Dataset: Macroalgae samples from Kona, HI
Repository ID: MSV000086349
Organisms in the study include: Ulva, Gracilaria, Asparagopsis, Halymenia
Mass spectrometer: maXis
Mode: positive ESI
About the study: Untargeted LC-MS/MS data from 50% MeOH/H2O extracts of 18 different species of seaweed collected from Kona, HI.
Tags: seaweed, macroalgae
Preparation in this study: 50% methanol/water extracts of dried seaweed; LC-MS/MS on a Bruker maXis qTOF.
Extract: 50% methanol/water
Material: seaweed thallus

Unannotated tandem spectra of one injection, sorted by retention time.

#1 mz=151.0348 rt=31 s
86.993;1000
105.003;818
128.019;680
110.009;590
82.014;254
100.025;235
123.014;229
146.029;204
96.988;179
118.035;130
106.004;126
129.021;114
88.991;87
87.994;80
107.001;80
111.010;66
130.017;66
124.015;44

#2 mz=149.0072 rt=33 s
86.992;1000
105.003;727
125.992;447
128.019;382
100.024;245
123.014;194
82.014;181
118.036;169
110.008;138
87.993;136
89.016;109
138.000;108
96.988;105
133.981;94
142.986;93
134.997;92
146.029;87
106.003;81

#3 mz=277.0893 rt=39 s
277.088;1000
190.987;147
133.036;103
171.002;82
189.010;81
172.975;80
144.981;73
237.030;68
152.996;67
217.037;64
224.943;64
151.048;63
115.021;59
136.060;54
146.995;54
162.993;54
260.962;54
242.951;54

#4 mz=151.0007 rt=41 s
86.993;1000
105.003;725
128.019;633
110.009;434
82.015;273
146.029;268
100.024;255
96.989;231
87.994;173
123.014;143
118.035;135
125.992;103
133.033;101
106.005;88
147.031;74
107.002;70
111.009;70
88.990;68

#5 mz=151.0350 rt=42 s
86.993;1000
128.019;758
105.003;727
110.008;491
100.024;267
82.014;256
146.029;246
123.013;217
96.988;171
88.991;138
118.035;112
106.005;110
87.993;107
111.010;98
125.991;93
129.021;88
107.002;68
83.015;51

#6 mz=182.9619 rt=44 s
162.993;1000
144.984;527
126.972;423
134.999;389
108.962;291
153.010;247
163.994;247
116.988;189
98.978;188
164.991;182
113.964;177
145.985;149
127.973;142
105.004;136
136.000;131
159.050;125
181.003;116
99.979;115

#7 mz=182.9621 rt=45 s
162.993;1000
144.983;398
108.962;395
126.972;360
134.999;336
164.991;330
163.995;305
98.977;298
153.008;288
116.988;272
97.969;198
136.002;167
181.004;122
131.972;117
86.994;113
119.988;113
155.007;96
118.990;95

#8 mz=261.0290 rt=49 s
190.988;1000
162.993;562
218.983;385
182.960;302
172.977;269
154.966;261
200.971;214
191.989;199
138.975;184
219.985;154
144.984;138
126.972;135
192.984;133
163.995;113
155.968;111
183.964;87
108.961;86
220.979;81

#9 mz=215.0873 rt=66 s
132.050;1000
114.040;689
150.061;663
160.045;514
98.045;345
142.035;251
147.038;145
134.048;138
178.055;137
133.051;108
116.037;105
152.058;98
115.041;86
151.062;78
165.048;73
99.045;67
129.995;63
161.047;52

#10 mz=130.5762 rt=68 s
103.055;1000
114.040;960
98.046;295
112.063;215
104.054;176
86.097;166
129.030;154
111.045;119
96.031;114
99.046;96
115.042;96

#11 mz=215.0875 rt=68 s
132.050;1000
114.040;678
150.060;622
160.045;437
98.045;401
142.035;262
133.052;160
134.048;133
147.037;115
178.055;109
152.058;102
151.063;91
115.041;90
165.048;90
161.046;77
116.037;65
129.027;64
162.044;50

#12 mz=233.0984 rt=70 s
84.960;1000
176.022;252
133.034;157
158.012;140
161.027;112
162.029;99
150.061;76
86.096;75
102.970;69
151.043;66
149.030;56
116.036;54
86.955;52
188.002;52
194.030;52

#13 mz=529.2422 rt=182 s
362.217;1000
374.218;514
236.148;334
529.241;253
113.059;249
363.220;245
187.095;145
375.222;109
237.154;68
364.224;48
344.203;47

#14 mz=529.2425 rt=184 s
362.217;1000
374.216;513
236.148;284
529.238;205
363.222;179
375.223;167
344.205;105
113.060;78
168.032;52
187.098;47
237.151;45

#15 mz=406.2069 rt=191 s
406.208;1000
236.149;537
125.059;120
153.053;75
129.103;59
129.030;51
390.209;51

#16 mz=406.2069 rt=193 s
406.208;1000
236.147;335
125.060;76
144.100;51

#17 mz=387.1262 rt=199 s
387.127;1000
252.072;135
236.150;134
225.075;73
84.045;67
129.104;63
253.075;62
130.047;52
136.062;51
163.076;45
188.059;45

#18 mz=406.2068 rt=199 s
406.207;1000
236.149;846
388.198;243
125.059;113
237.154;101
389.199;80
378.210;75
144.101;69
390.205;63
135.042;39
129.103;35

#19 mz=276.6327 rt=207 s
236.149;1000
218.136;135
144.102;114
237.150;101
125.041;96
93.070;90
97.012;58
120.081;45
127.021;42

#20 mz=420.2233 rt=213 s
420.224;1000
236.149;806
402.211;206
237.152;83
144.103;62
403.221;37
121.066;36
404.221;33

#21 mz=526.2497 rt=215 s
526.252;1000
360.201;242
383.156;175
508.241;121
374.218;118
236.148;107
421.173;93
84.081;91
309.122;91
365.143;89
361.211;82
102.093;62
314.200;62
378.167;60
481.196;59
316.214;57
130.085;57
153.043;54

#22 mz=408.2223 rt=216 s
236.149;1000
408.222;819
362.220;267
141.090;178
237.149;149
97.064;94
363.221;89
390.217;88
123.080;71
144.102;55
136.072;50
86.097;47
346.226;42
323.111;41

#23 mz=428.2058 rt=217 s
236.149;1000
428.206;534
237.149;175
410.194;128
392.223;57
144.101;57
411.196;42

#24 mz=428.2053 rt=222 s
236.149;1000
428.204;558
237.154;124
374.218;120
392.226;101
410.196;73
144.100;48
129.103;41

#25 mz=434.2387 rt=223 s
236.149;1000
434.239;598
416.230;135
237.154;78
417.234;41

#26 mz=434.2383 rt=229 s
236.149;1000
434.238;910
416.229;185
237.151;152
144.102;90
417.232;54
153.090;41

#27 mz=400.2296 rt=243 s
313.161;1000
311.145;604
236.149;283
314.167;173
312.146;133
295.155;132
297.172;105
86.096;100
400.229;82
171.109;61
315.168;53
339.139;53
341.150;51
199.106;50
298.168;50
129.103;49
143.116;43

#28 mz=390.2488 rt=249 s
236.148;1000
390.248;377
372.237;255
237.151;118
373.239;57
144.100;52
388.232;42

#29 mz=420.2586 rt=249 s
236.149;1000
420.260;691
237.154;250
120.080;122
402.246;113
203.066;96
129.101;57
86.097;50

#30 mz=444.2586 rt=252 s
236.149;1000
426.249;371
444.260;236
237.153;143
428.264;84
427.251;67
144.100;54
410.256;46
187.107;42
132.099;41
159.077;40
